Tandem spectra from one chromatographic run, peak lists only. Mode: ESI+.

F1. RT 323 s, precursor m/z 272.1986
130.0638 = 5
145.0534 = 6
158.0586 = 7
159.0672 = 100
160.0721 = 21
168.0808 = 10
172.0742 = 36
173.0789 = 26
184.0725 = 33
185.0809 = 9
186.0902 = 5
214.1202 = 5
214.8474 = 4
272.1990 = 73

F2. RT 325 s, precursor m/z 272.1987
130.0648 = 8
144.0407 = 6
145.0526 = 4
158.0584 = 7
159.0664 = 100
160.0702 = 14
168.0821 = 4
172.0752 = 54
173.0805 = 12
184.0742 = 22
185.0807 = 10
186.0889 = 8
270.1909 = 4
272.1985 = 79

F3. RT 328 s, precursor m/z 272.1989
130.0624 = 8
145.0490 = 5
159.0656 = 100
160.0724 = 15
168.0788 = 7
169.0827 = 5
172.0744 = 40
173.0795 = 9
174.0870 = 6
184.0743 = 28
185.0811 = 15
186.0871 = 8
270.1819 = 8
272.1985 = 73

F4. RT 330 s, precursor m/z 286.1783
158.0578 = 26
159.0662 = 85
160.0727 = 14
162.0524 = 19
172.0740 = 37
175.0632 = 14
183.0658 = 36
184.0738 = 64
186.0527 = 17
186.0904 = 31
198.0902 = 100
199.0926 = 18
212.1035 = 15
286.1765 = 14

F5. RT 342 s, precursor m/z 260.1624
83.0260 = 5
91.0544 = 6
109.0478 = 4
118.0670 = 4
129.0499 = 5
133.0510 = 7
146.0595 = 16
147.0668 = 26
175.0616 = 100
176.0652 = 16
177.0720 = 10
188.0693 = 22
189.0776 = 9
260.1622 = 63

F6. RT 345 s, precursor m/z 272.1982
130.0660 = 11
147.0673 = 10
159.0673 = 83
160.0359 = 9
160.0705 = 17
166.1313 = 8
172.0753 = 50
173.0827 = 14
174.0839 = 10
175.0625 = 29
185.0821 = 11
186.0881 = 16
214.1184 = 8
272.1983 = 100

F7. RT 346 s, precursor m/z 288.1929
144.0406 = 19
158.0586 = 19
159.0678 = 100
160.0687 = 26
162.0527 = 19
172.0756 = 30
173.0813 = 18
175.0625 = 35
186.0890 = 31
188.0721 = 29
192.8904 = 12
238.1391 = 10
246.8415 = 10
288.1939 = 70

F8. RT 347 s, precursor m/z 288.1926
99.0472 = 13
147.0704 = 24
158.0564 = 16
159.0658 = 100
160.0706 = 20
162.0523 = 42
172.0745 = 24
173.0838 = 20
174.0462 = 12
175.0611 = 56
183.0663 = 12
186.0897 = 31
188.0699 = 17
288.1937 = 84

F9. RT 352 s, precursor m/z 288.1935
144.0827 = 11
145.0464 = 16
146.0618 = 18
147.0624 = 17
159.0654 = 37
173.0815 = 15
175.0621 = 100
176.0639 = 12
177.0694 = 12
187.0930 = 16
189.0739 = 17
202.0882 = 13
286.2172 = 13
288.1939 = 79

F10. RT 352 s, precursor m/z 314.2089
130.0652 = 25
146.0592 = 32
158.0608 = 30
159.0659 = 100
160.0710 = 37
162.0504 = 25
172.0730 = 57
174.0541 = 40
175.0620 = 32
184.0728 = 41
185.0804 = 24
198.0940 = 40
212.1101 = 39
314.2094 = 40

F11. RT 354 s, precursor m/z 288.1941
98.9780 = 11
130.0652 = 9
132.0413 = 9
147.0687 = 15
158.0593 = 9
160.0771 = 10
173.0845 = 10
175.0603 = 100
176.0656 = 26
187.0966 = 13
189.0715 = 16
200.1044 = 11
213.0411 = 9
288.1941 = 75

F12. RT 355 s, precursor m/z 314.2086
130.0639 = 22
158.0602 = 39
159.0668 = 100
162.0556 = 35
172.0739 = 45
173.0830 = 21
174.0575 = 25
175.0613 = 80
184.0728 = 47
185.0937 = 25
186.0909 = 25
198.0940 = 41
210.0904 = 26
314.2111 = 28

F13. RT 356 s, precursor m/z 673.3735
169.0456 = 23
251.1090 = 14
315.0974 = 59
333.1042 = 15
346.1967 = 15
348.2722 = 18
367.1080 = 14
376.3414 = 33
381.2580 = 48
478.2529 = 18
527.3195 = 35
529.3185 = 18
563.2485 = 14
673.3730 = 100

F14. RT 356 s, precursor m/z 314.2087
130.0695 = 30
144.0803 = 17
145.0512 = 19
158.0581 = 25
159.0665 = 100
162.0529 = 33
172.0741 = 35
173.0815 = 37
184.0763 = 39
186.0887 = 26
196.0748 = 23
198.0917 = 19
212.1023 = 18
314.2133 = 34

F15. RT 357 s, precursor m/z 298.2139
146.0591 = 8
158.0599 = 11
159.0675 = 100
160.0705 = 13
161.0766 = 9
172.0746 = 91
173.0809 = 25
184.0729 = 11
185.0809 = 12
186.0924 = 8
187.0976 = 10
198.0907 = 9
199.1030 = 9
298.2147 = 79

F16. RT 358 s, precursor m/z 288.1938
131.0672 = 7
146.0583 = 9
147.0669 = 17
159.0675 = 7
162.0515 = 7
175.0621 = 94
176.0633 = 12
187.0923 = 7
188.0692 = 22
189.0752 = 10
200.0724 = 6
214.1253 = 6
286.2108 = 18
288.1938 = 100

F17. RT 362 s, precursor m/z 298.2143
158.0602 = 11
159.0669 = 97
160.0727 = 10
172.0755 = 100
173.0818 = 29
175.0661 = 9
184.0749 = 12
185.0811 = 12
186.0887 = 11
198.0866 = 13
199.0987 = 10
200.1015 = 17
210.2119 = 7
211.0930 = 9

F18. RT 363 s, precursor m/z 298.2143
109.1038 = 7
130.0627 = 7
145.0573 = 8
159.0661 = 100
160.0693 = 31
172.0749 = 86
173.0784 = 9
184.0724 = 19
185.0813 = 21
186.0907 = 15
198.0887 = 19
199.0958 = 12
282.0755 = 7
298.2129 = 65

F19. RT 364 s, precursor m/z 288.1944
130.0662 = 7
145.0535 = 3
146.0572 = 11
147.0662 = 8
162.0546 = 3
174.0556 = 4
175.0616 = 90
176.0659 = 11
186.0534 = 5
188.0704 = 20
189.0756 = 8
202.0861 = 4
203.0888 = 4
288.1938 = 100

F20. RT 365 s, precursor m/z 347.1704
112.9904 = 58
156.0370 = 66
185.0120 = 52
209.0853 = 74
210.0983 = 100
211.1023 = 54
227.0579 = 68
227.0927 = 68
228.0788 = 48
245.1029 = 54
263.1186 = 53
287.1181 = 44
293.0480 = 55
295.1926 = 56

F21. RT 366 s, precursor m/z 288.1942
130.0647 = 4
134.0530 = 5
146.0588 = 16
147.0674 = 18
175.0617 = 100
176.0660 = 10
177.0614 = 4
184.0716 = 4
186.0557 = 4
188.0691 = 30
189.0770 = 7
200.1068 = 4
202.0888 = 4
288.1938 = 79

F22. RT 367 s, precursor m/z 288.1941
119.0731 = 6
142.1270 = 4
146.0590 = 8
147.0658 = 11
158.0601 = 5
159.0677 = 5
162.0531 = 5
173.0826 = 4
175.0612 = 100
176.0664 = 10
188.0683 = 28
189.0741 = 9
202.0842 = 6
288.1937 = 84

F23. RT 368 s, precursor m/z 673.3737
129.0530 = 28
169.0481 = 12
211.1266 = 20
280.1382 = 25
315.1004 = 33
333.1139 = 28
379.2391 = 16
381.2575 = 100
382.2652 = 23
400.9615 = 12
503.2401 = 20
527.3151 = 24
528.3082 = 17
673.3729 = 88

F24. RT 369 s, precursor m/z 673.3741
134.0278 = 14
211.1276 = 23
253.0574 = 15
315.1031 = 44
317.1143 = 23
337.1789 = 14
381.2593 = 49
382.2694 = 20
398.7227 = 16
400.9694 = 25
503.2435 = 31
504.2509 = 28
527.3182 = 20
673.3729 = 100

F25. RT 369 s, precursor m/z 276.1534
104.9981 = 5
132.0405 = 4
146.0597 = 9
147.0643 = 11
149.0228 = 9
174.0533 = 8
175.0617 = 100
176.0660 = 12
177.0649 = 4
188.0682 = 16
189.0750 = 7
202.0839 = 13
203.0895 = 4
274.1819 = 16

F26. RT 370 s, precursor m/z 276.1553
146.0590 = 13
147.0619 = 8
149.0224 = 17
163.0641 = 6
175.0618 = 100
176.0664 = 19
178.0491 = 7
180.0434 = 6
188.0717 = 24
189.0800 = 7
202.0844 = 11
274.1364 = 8
274.1750 = 23
276.1570 = 73

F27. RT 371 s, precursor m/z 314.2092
146.0618 = 35
159.0670 = 100
160.0711 = 33
162.0553 = 31
172.0754 = 81
173.0763 = 18
174.0535 = 17
175.0592 = 32
184.0732 = 34
186.0530 = 29
188.0660 = 23
198.0916 = 50
312.2290 = 21
314.2116 = 32

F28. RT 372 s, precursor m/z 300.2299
146.0574 = 7
159.0676 = 47
160.0701 = 7
168.0782 = 6
172.0748 = 28
173.0788 = 13
174.0541 = 4
175.0669 = 10
184.0758 = 17
185.0854 = 8
186.0865 = 6
214.1177 = 5
298.2142 = 16
300.2317 = 100

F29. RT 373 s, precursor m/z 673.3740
211.1356 = 24
281.1843 = 12
315.1046 = 66
316.1138 = 21
381.2578 = 35
382.2646 = 18
406.1434 = 12
455.9370 = 11
485.2476 = 11
503.2495 = 20
504.2474 = 17
527.3156 = 16
528.3227 = 17
673.3762 = 100

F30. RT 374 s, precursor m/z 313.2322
130.0657 = 14
146.0566 = 18
159.0674 = 100
160.0712 = 31
170.0971 = 23
172.0734 = 69
173.0828 = 21
175.0585 = 29
185.0831 = 14
186.0878 = 24
189.0805 = 23
198.0902 = 28
298.2118 = 16
313.2297 = 36

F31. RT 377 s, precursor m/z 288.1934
130.0642 = 5
132.0824 = 3
146.0598 = 9
147.0650 = 15
148.0688 = 5
162.0509 = 4
175.0618 = 88
176.0672 = 19
186.0534 = 12
186.0839 = 4
188.0699 = 23
189.0734 = 10
233.8917 = 3
288.1938 = 100

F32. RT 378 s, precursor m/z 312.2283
159.0667 = 93
160.0686 = 29
161.0715 = 16
168.0722 = 20
170.0919 = 23
172.0744 = 83
173.0799 = 32
175.0645 = 19
185.0733 = 18
186.0909 = 34
199.0988 = 24
200.1069 = 26
214.1241 = 16
312.2299 = 100

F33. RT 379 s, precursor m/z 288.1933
146.0575 = 7
147.0688 = 7
174.0505 = 8
175.0620 = 90
176.0653 = 10
177.0682 = 4
186.0544 = 8
187.0606 = 5
188.0679 = 33
189.0748 = 6
200.1066 = 3
286.1709 = 3
286.1900 = 5
288.1940 = 100

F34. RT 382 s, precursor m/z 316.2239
144.0404 = 7
158.0588 = 8
159.0666 = 100
160.0705 = 16
162.0530 = 23
163.0599 = 6
172.0744 = 19
173.0805 = 11
175.0600 = 12
176.0668 = 5
186.0901 = 27
200.1043 = 6
214.1223 = 6
316.2246 = 75

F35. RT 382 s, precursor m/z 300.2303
73.9551 = 3
147.0698 = 3
158.0643 = 3
159.0666 = 43
160.0688 = 9
172.0743 = 26
173.0822 = 7
184.0717 = 9
185.0780 = 4
186.0877 = 5
200.1015 = 5
214.1209 = 4
282.9172 = 3
300.2303 = 100

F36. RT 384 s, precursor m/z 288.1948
83.9163 = 5
146.0610 = 18
147.0683 = 16
162.0487 = 4
170.0919 = 4
175.0612 = 100
176.0641 = 7
186.0544 = 9
188.0709 = 28
189.0742 = 10
202.0845 = 9
273.1552 = 4
283.0552 = 5
288.1939 = 76

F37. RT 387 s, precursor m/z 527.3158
124.0396 = 11
169.0427 = 11
187.0535 = 11
193.0035 = 9
211.1278 = 53
239.1128 = 11
243.0408 = 11
272.1801 = 9
324.9770 = 14
357.1964 = 20
368.1266 = 14
381.2617 = 100
382.2667 = 11
504.0808 = 12

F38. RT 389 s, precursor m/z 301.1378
100.0731 = 11
117.0569 = 12
146.0594 = 22
147.0676 = 18
159.0665 = 19
160.0684 = 27
172.0762 = 20
175.0604 = 100
188.0690 = 21
202.0858 = 23
216.0954 = 14
230.1110 = 34
239.1310 = 13
258.1512 = 16

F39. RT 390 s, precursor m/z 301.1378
86.0982 = 8
117.0976 = 7
133.0482 = 9
146.0602 = 16
158.0915 = 7
159.0664 = 14
172.0791 = 7
175.0617 = 100
178.0484 = 10
188.0700 = 57
200.0619 = 7
202.0870 = 13
230.1147 = 11
286.1815 = 8

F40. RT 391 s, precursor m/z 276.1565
102.0343 = 6
146.0603 = 15
147.0637 = 29
174.0525 = 9
175.0607 = 100
176.0667 = 12
187.0484 = 6
188.0694 = 22
189.0758 = 8
191.0542 = 8
202.0850 = 29
203.0887 = 10
217.0597 = 7
274.1798 = 9

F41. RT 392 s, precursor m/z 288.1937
133.0530 = 10
146.0588 = 10
147.0672 = 9
163.0539 = 11
172.0794 = 6
174.0528 = 10
175.0605 = 100
176.0650 = 18
177.0730 = 6
186.0555 = 6
188.0702 = 57
189.0735 = 12
202.0817 = 9
288.1938 = 92

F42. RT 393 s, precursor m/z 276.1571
146.0612 = 13
149.0224 = 17
156.0851 = 9
159.9351 = 9
175.0612 = 100
176.0648 = 10
188.0684 = 24
189.0759 = 13
200.0740 = 10
202.0865 = 26
203.0936 = 12
230.1147 = 11
274.1815 = 22
276.1609 = 21

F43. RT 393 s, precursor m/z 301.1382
133.0992 = 12
147.0710 = 19
159.0710 = 32
160.0734 = 16
172.0715 = 12
175.0614 = 100
175.1875 = 14
188.0679 = 29
189.0742 = 19
191.0663 = 14
202.0846 = 31
215.0925 = 11
228.1001 = 19
287.1344 = 13

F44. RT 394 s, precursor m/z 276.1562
133.0538 = 6
146.0584 = 13
147.0654 = 10
149.0204 = 6
174.0547 = 8
175.0603 = 100
176.0660 = 15
177.0745 = 6
188.0689 = 19
202.0867 = 25
214.0841 = 5
230.1102 = 6
274.1799 = 6
276.1558 = 5

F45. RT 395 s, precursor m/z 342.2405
105.0333 = 18
159.0664 = 100
160.0699 = 28
162.0552 = 28
163.0765 = 21
172.0743 = 39
175.0565 = 34
176.0742 = 27
198.0891 = 28
199.0996 = 23
228.1385 = 32
244.1342 = 39
324.2295 = 21
342.2430 = 71

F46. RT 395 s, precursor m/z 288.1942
116.0537 = 7
121.0142 = 6
133.0505 = 7
146.0549 = 9
162.0567 = 8
175.0609 = 69
176.0632 = 29
186.0521 = 6
188.0688 = 31
189.0844 = 8
202.0832 = 15
218.1124 = 6
281.1134 = 7
288.1937 = 100

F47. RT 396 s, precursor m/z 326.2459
107.0462 = 12
159.0675 = 55
160.0742 = 16
172.0728 = 92
173.0803 = 24
174.0777 = 14
186.0894 = 25
198.0923 = 19
199.0954 = 16
200.1018 = 14
208.9495 = 13
228.1323 = 14
256.1719 = 14
326.2447 = 100

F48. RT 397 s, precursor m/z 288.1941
129.0573 = 5
130.0600 = 5
139.8221 = 6
144.0490 = 5
146.0580 = 7
147.0685 = 19
158.0589 = 5
175.0610 = 81
176.0655 = 15
177.0684 = 6
186.0540 = 9
188.0676 = 17
189.0779 = 7
288.1927 = 100

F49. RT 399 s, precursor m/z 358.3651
135.1137 = 23
136.1202 = 6
140.9873 = 6
153.1259 = 31
158.9960 = 6
171.1345 = 9
185.0076 = 15
203.0208 = 7
203.0936 = 7
235.0999 = 6
253.1070 = 8
269.1072 = 5
340.3556 = 8
358.3658 = 100

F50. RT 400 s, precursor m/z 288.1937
130.0630 = 5
146.0601 = 12
147.0680 = 8
159.0696 = 4
172.1130 = 3
175.0611 = 86
176.0634 = 9
186.0528 = 9
187.0568 = 4
188.0693 = 20
189.0746 = 7
202.0865 = 4
286.1683 = 4
288.1933 = 100

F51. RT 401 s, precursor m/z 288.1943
137.0072 = 4
146.0550 = 7
147.0647 = 15
161.1266 = 4
162.0505 = 6
175.0619 = 66
176.0643 = 11
186.0547 = 4
188.0692 = 20
189.0755 = 7
191.0578 = 4
200.0740 = 5
286.1807 = 6
288.1938 = 100

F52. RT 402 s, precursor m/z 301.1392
57.8981 = 10
130.0624 = 16
132.0432 = 12
146.0564 = 22
147.0598 = 18
148.1210 = 10
158.9269 = 15
174.0536 = 21
175.0620 = 100
178.0310 = 11
178.0496 = 13
188.0674 = 16
189.0775 = 16
202.0854 = 29

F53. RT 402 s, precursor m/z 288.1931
49.9528 = 7
146.0592 = 17
147.0666 = 15
175.0612 = 99
176.0663 = 13
187.0470 = 7
188.0668 = 22
189.0737 = 12
192.0814 = 7
202.0834 = 11
203.0811 = 11
218.8921 = 7
286.1753 = 8
288.1940 = 100

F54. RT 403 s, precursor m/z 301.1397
146.0578 = 22
146.0877 = 9
147.0659 = 10
158.9204 = 9
159.0684 = 8
174.0534 = 11
175.0608 = 100
184.1143 = 8
184.9518 = 10
186.0950 = 9
188.0694 = 16
189.0750 = 11
217.0478 = 8
219.0976 = 8

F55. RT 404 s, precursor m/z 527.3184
151.1478 = 12
169.0468 = 21
171.0620 = 18
184.0670 = 18
211.1294 = 100
229.1345 = 14
357.1865 = 32
358.1834 = 17
359.2095 = 14
381.2583 = 56
382.2613 = 25
400.2649 = 14
447.2981 = 12
527.3188 = 50

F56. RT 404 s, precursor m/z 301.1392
117.0036 = 7
120.0473 = 8
129.0666 = 7
146.0577 = 7
147.0341 = 8
147.0631 = 10
170.0633 = 7
175.0631 = 100
188.0716 = 10
189.0751 = 9
202.0834 = 31
228.1008 = 9
235.0428 = 7
276.1909 = 7

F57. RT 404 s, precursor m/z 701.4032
333.1372 = 11
371.0320 = 12
400.9645 = 17
409.2953 = 53
444.7065 = 12
476.1154 = 12
498.1411 = 10
503.2484 = 11
504.2575 = 13
532.3107 = 14
555.3458 = 19
556.3400 = 15
699.3828 = 22
701.4099 = 100

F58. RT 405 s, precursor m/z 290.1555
98.9720 = 9
120.0451 = 11
167.0328 = 7
167.0716 = 8
175.0617 = 19
185.0466 = 10
185.0852 = 8
189.0770 = 7
203.0918 = 7
209.0838 = 28
227.0921 = 33
245.1058 = 17
263.1185 = 16
288.1960 = 100

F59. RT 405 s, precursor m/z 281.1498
98.9780 = 8
100.9685 = 7
110.1034 = 7
121.0272 = 9
121.1045 = 7
136.9494 = 7
139.0779 = 7
149.0218 = 100
150.0246 = 7
163.1474 = 7
192.0404 = 7
192.8764 = 7
239.1368 = 11
257.1389 = 16

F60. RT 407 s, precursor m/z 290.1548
98.9742 = 10
120.0428 = 14
124.9901 = 6
127.0075 = 5
153.0182 = 11
167.0381 = 11
171.0311 = 7
175.0621 = 13
185.0866 = 6
209.0837 = 28
221.1072 = 8
227.0938 = 45
245.1056 = 21
288.1946 = 100

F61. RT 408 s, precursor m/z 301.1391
110.1032 = 11
123.1130 = 13
146.0542 = 21
147.0654 = 16
174.0531 = 23
174.0966 = 12
175.0615 = 100
187.0566 = 11
188.0690 = 16
201.9828 = 12
211.0598 = 12
214.8852 = 11
242.1265 = 13
283.0348 = 13

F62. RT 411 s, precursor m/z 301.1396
100.0730 = 14
125.0959 = 13
147.0661 = 25
159.0653 = 14
175.0608 = 100
176.0623 = 21
183.0658 = 15
188.0659 = 20
189.0784 = 22
202.0849 = 30
228.1096 = 14
244.1390 = 16
245.0877 = 16
249.0862 = 17

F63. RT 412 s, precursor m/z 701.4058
129.0576 = 18
145.0967 = 15
169.0456 = 15
315.1017 = 46
321.1409 = 15
387.0423 = 15
391.7361 = 18
409.2922 = 100
410.3039 = 22
503.2284 = 57
555.3472 = 37
556.3480 = 21
625.1574 = 15
701.4146 = 68

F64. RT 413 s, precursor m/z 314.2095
115.9556 = 10
120.0432 = 24
146.0576 = 12
148.0361 = 14
170.0955 = 100
171.1002 = 22
175.0636 = 23
176.0652 = 16
183.1062 = 10
198.0908 = 14
203.1578 = 10
268.2045 = 13
268.2305 = 10
314.2105 = 15

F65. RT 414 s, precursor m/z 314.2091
119.0906 = 15
120.0432 = 48
145.0697 = 15
146.0600 = 17
155.0716 = 21
158.0594 = 20
159.0712 = 18
168.0794 = 19
170.0952 = 100
171.0986 = 20
175.0632 = 37
188.0690 = 24
212.1048 = 19
314.2134 = 30

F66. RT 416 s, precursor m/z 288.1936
130.0592 = 4
146.0609 = 9
147.0679 = 13
159.0432 = 4
174.0528 = 5
175.0617 = 68
176.0655 = 9
177.0733 = 4
186.0539 = 10
188.0696 = 11
189.0747 = 6
202.0858 = 5
286.1829 = 7
288.1938 = 100

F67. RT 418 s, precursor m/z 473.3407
131.0875 = 19
153.1297 = 16
286.8890 = 13
300.1497 = 13
315.1172 = 13
335.0964 = 14
347.1444 = 12
353.1211 = 13
365.0071 = 12
365.1490 = 13
366.3002 = 13
387.1514 = 13
421.1250 = 14
473.3428 = 100

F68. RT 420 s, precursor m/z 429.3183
119.0838 = 14
122.0143 = 15
137.0562 = 15
191.0601 = 14
214.9202 = 14
288.1874 = 15
311.2900 = 31
314.1729 = 18
357.2254 = 14
369.1415 = 15
395.3616 = 17
404.0935 = 15
413.3818 = 15
429.3178 = 100

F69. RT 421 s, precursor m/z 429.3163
159.1063 = 15
161.1297 = 14
184.0498 = 17
246.1544 = 17
253.1494 = 16
283.1157 = 14
287.2637 = 14
302.9029 = 14
311.2916 = 26
359.2137 = 14
369.1996 = 16
403.2433 = 14
414.1108 = 14
429.3169 = 100

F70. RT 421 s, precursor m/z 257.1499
96.9270 = 8
130.0644 = 10
146.0586 = 18
147.0659 = 30
158.0630 = 8
174.0512 = 6
175.0626 = 100
176.0726 = 13
176.9373 = 9
182.0693 = 6
186.0543 = 11
188.0689 = 21
189.0774 = 9
241.7743 = 6

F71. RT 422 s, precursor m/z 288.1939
71.0981 = 9
140.1470 = 9
146.0577 = 14
147.0650 = 13
166.8907 = 9
170.0970 = 9
175.0610 = 100
176.0644 = 39
177.0757 = 10
183.1226 = 10
186.0545 = 9
188.0683 = 45
202.0872 = 9
288.1928 = 64

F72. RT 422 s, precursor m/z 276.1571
104.0470 = 15
132.0800 = 8
144.0779 = 8
146.0583 = 13
147.0655 = 17
174.0547 = 12
175.0607 = 100
176.0639 = 17
188.0680 = 35
202.0367 = 9
202.0860 = 32
230.1128 = 16
242.1235 = 8
276.1537 = 11

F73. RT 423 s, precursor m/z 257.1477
101.9480 = 4
105.9731 = 4
133.0303 = 4
140.9150 = 7
146.0587 = 16
147.0631 = 10
172.0689 = 4
174.0548 = 10
175.0616 = 100
186.0555 = 8
188.0711 = 6
212.2404 = 5
214.0901 = 4
216.1057 = 4

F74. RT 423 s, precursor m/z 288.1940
130.0630 = 9
133.0535 = 10
146.0601 = 10
147.0687 = 26
156.0770 = 6
158.0536 = 6
175.0610 = 100
176.0649 = 20
186.0522 = 11
188.0683 = 21
199.0000 = 6
261.9861 = 6
286.1823 = 9
288.1935 = 61

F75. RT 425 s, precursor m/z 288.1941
130.1644 = 9
135.0656 = 9
145.8904 = 10
146.0598 = 25
147.0664 = 18
163.0586 = 9
175.0623 = 79
176.0663 = 34
177.0762 = 15
187.0618 = 9
188.0708 = 27
189.0764 = 14
228.1356 = 9
288.1937 = 100

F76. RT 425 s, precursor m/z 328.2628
93.0712 = 7
146.0634 = 6
159.0631 = 20
172.0727 = 15
175.0612 = 7
184.0671 = 6
205.9191 = 6
208.1226 = 8
212.0691 = 6
242.8849 = 7
259.1197 = 7
309.0001 = 7
326.3793 = 8
328.2621 = 100

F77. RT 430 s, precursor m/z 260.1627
93.0541 = 6
129.0543 = 6
130.0660 = 9
146.0589 = 27
147.0658 = 21
158.0617 = 11
161.0462 = 7
170.0582 = 8
175.0608 = 100
176.0647 = 39
188.0682 = 31
190.0843 = 6
200.1049 = 7
260.1627 = 71

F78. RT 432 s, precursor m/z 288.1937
113.0231 = 9
129.0823 = 9
146.0629 = 19
147.0696 = 25
174.8769 = 8
175.0612 = 88
176.0654 = 33
186.0550 = 18
188.0686 = 61
189.0752 = 10
193.9849 = 9
200.0991 = 18
202.0941 = 11
288.1931 = 100

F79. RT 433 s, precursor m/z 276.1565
110.9774 = 9
146.0569 = 18
147.0690 = 13
161.1396 = 9
169.0534 = 10
174.0462 = 15
175.0607 = 100
176.0659 = 14
188.0656 = 24
189.0748 = 31
202.0825 = 17
203.0841 = 11
230.1171 = 9
276.1573 = 13

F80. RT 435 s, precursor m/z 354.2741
109.0971 = 35
130.9328 = 43
134.1083 = 38
159.0664 = 100
167.1477 = 38
172.0746 = 75
173.0816 = 62
219.0600 = 45
258.9282 = 37
281.1777 = 39
283.1923 = 37
285.1727 = 65
313.0379 = 38
352.2063 = 37

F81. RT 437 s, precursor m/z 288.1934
101.0585 = 10
127.9103 = 10
131.0696 = 9
133.0558 = 9
146.0602 = 27
147.0661 = 19
148.0692 = 17
158.0094 = 11
175.0619 = 100
176.0687 = 21
177.0760 = 10
188.0687 = 37
189.0712 = 10
288.1938 = 96

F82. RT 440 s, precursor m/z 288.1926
130.0601 = 6
143.0770 = 6
146.0622 = 15
147.0685 = 9
148.0708 = 6
172.0787 = 6
175.0617 = 100
176.0694 = 17
186.0731 = 6
188.0682 = 30
189.0736 = 9
190.0719 = 6
232.1338 = 6
288.1931 = 72

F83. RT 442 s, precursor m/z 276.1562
57.9982 = 7
98.9749 = 8
146.0590 = 13
147.0686 = 13
157.9894 = 8
174.0576 = 8
175.0619 = 100
176.0670 = 24
179.0548 = 9
187.0679 = 9
188.0690 = 20
202.0860 = 13
260.1397 = 8
274.1761 = 18

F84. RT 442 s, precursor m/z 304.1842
124.0219 = 10
132.0382 = 11
146.0568 = 28
147.0654 = 21
162.0507 = 15
174.0519 = 10
175.0626 = 100
176.0631 = 18
179.9448 = 11
186.0908 = 12
188.0742 = 32
189.0759 = 16
202.0876 = 24
215.0956 = 10

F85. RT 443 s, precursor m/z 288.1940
119.0709 = 6
147.0639 = 22
158.0567 = 5
159.0685 = 7
162.0497 = 6
175.0623 = 60
175.0894 = 7
176.0671 = 13
183.0661 = 6
186.0523 = 9
188.0684 = 38
190.0801 = 6
202.0876 = 5
288.1931 = 100

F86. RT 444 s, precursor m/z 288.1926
101.9499 = 7
128.9377 = 8
144.9816 = 8
146.0584 = 14
147.0657 = 15
172.0791 = 11
175.0617 = 72
175.1083 = 7
176.0661 = 10
186.0524 = 18
188.0706 = 32
202.0902 = 9
230.1198 = 8
288.1935 = 100

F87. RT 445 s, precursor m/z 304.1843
111.1365 = 8
130.0605 = 9
146.0590 = 10
147.0655 = 19
175.0603 = 100
175.1478 = 9
176.0671 = 25
188.0732 = 16
189.0734 = 15
199.0655 = 12
202.0850 = 19
231.1140 = 12
267.1596 = 10
284.1702 = 10

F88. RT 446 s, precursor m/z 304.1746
98.9751 = 23
173.0091 = 25
175.0623 = 100
175.1556 = 19
185.0815 = 22
195.0668 = 19
199.0678 = 24
203.0950 = 24
209.0828 = 38
217.0684 = 21
227.0972 = 25
245.1014 = 19
255.1251 = 29
273.1344 = 26

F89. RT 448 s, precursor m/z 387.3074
95.0851 = 26
97.0982 = 16
107.0857 = 25
111.0814 = 37
121.1004 = 34
124.1191 = 18
135.1155 = 100
139.1152 = 29
153.1257 = 71
163.1468 = 54
171.1366 = 33
181.1554 = 60
269.1234 = 18
343.2643 = 18

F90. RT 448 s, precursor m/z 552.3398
169.0557 = 43
171.1360 = 100
189.1440 = 39
199.1697 = 94
207.1742 = 36
211.1204 = 65
214.9201 = 39
217.1828 = 67
263.9348 = 35
357.1812 = 43
385.2180 = 56
386.2361 = 36
388.3105 = 35
409.3011 = 42

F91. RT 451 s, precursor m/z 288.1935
130.0626 = 9
146.0567 = 14
147.0654 = 28
174.0576 = 7
175.0607 = 93
176.0657 = 22
186.0532 = 9
188.0687 = 33
189.0696 = 12
190.0782 = 9
202.0834 = 8
220.8710 = 7
249.1115 = 7
288.1931 = 100

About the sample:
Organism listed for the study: Bacteria
Mass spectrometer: maXis
Material: bacterial culture
Health: cystic fibrosis
Medium: ISP2
Method: maXis LC-MS/MS
Study: CF sputum bacterial isolates
Tags: Cystic Fibrosis isolates
